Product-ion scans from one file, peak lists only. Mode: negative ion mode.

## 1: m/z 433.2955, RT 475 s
# m/e Height
1 78.9589 20
2 152.9960 92
3 371.2954 21
4 433.2971 100

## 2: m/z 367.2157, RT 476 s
# m/e Height
1 367.2158 100

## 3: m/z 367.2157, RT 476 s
# m/e Height
1 96.9601 8
2 367.2167 100

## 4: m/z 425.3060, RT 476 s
# m/e Height
1 425.3058 100

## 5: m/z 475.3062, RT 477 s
# m/e Height
1 59.0135 46
2 429.3010 75
3 447.3117 100
4 475.3099 53

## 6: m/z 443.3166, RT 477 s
# m/e Height
1 443.3165 100

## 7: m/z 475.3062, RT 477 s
# m/e Height
1 59.0135 41
2 279.2330 84
3 429.3011 78
4 447.3114 100
5 475.3122 63

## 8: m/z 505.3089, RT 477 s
# m/e Height
1 505.3090 100

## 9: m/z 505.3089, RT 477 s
# m/e Height
1 279.2329 3
2 280.2365 8
3 443.3088 13
4 461.3196 4
5 505.3111 100

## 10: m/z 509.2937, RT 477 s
# m/e Height
1 509.2939 100

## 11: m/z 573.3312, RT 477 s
# m/e Height
1 573.3314 100

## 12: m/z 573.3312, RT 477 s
# m/e Height
1 96.9601 19
2 573.3317 100

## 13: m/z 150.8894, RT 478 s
# m/e Height
1 118.8998 100
2 150.8895 25

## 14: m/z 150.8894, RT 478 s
# m/e Height
1 118.8998 100
2 150.8897 23

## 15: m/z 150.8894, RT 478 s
# m/e Height
1 118.8998 100
2 150.8896 28

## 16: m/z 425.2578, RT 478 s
# m/e Height
1 96.9601 14
2 425.2575 100

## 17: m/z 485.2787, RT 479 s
# m/e Height
1 485.2788 100

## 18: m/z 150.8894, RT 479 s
# m/e Height
1 118.8998 100
2 150.8896 25

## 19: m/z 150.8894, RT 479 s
# m/e Height
1 118.8997 100
2 150.8896 24

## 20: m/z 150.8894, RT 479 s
# m/e Height
1 118.8997 100
2 150.8896 29

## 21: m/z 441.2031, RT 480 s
# m/e Height
1 441.2028 100

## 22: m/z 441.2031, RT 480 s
# m/e Height
1 115.9208 8
2 254.1553 3
3 294.1501 3
4 348.1967 2
5 384.1325 2
6 441.2034 100

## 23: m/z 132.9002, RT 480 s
# m/e Height
1 115.9207 54
2 132.9002 100

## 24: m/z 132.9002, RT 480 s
# m/e Height
1 115.9207 52
2 132.9002 100

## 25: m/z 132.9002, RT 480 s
# m/e Height
1 115.9208 83
2 132.9003 100

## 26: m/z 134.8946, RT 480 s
# m/e Height
1 99.9259 2
2 134.8947 100

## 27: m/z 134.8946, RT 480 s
# m/e Height
1 99.9258 2
2 134.8949 100

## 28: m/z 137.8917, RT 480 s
# m/e Height
1 132.9003 5
2 134.8947 100
3 135.8947 12

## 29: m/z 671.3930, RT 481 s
# m/e Height
1 187.0975 39
2 671.3930 100

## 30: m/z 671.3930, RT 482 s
# m/e Height
1 635.3845 21
2 671.3906 100

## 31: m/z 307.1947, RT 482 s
# m/e Height
1 307.1947 100

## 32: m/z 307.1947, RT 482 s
# m/e Height
1 96.9601 24
2 307.1949 100

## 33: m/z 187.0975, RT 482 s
# m/e Height
1 187.0975 100

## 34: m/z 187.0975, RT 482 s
# m/e Height
1 125.0972 100
2 187.0977 76

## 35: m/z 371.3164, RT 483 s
# m/e Height
1 72.9929 30
2 371.3168 100

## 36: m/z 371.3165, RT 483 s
# m/e Height
1 72.9930 13
2 371.3169 100

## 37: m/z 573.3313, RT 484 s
# m/e Height
1 573.3315 100

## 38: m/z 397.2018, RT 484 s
# m/e Height
1 397.2018 100

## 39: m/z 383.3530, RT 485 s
# m/e Height
1 337.3474 2
2 383.3532 100

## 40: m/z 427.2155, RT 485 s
# m/e Height
1 115.9208 100
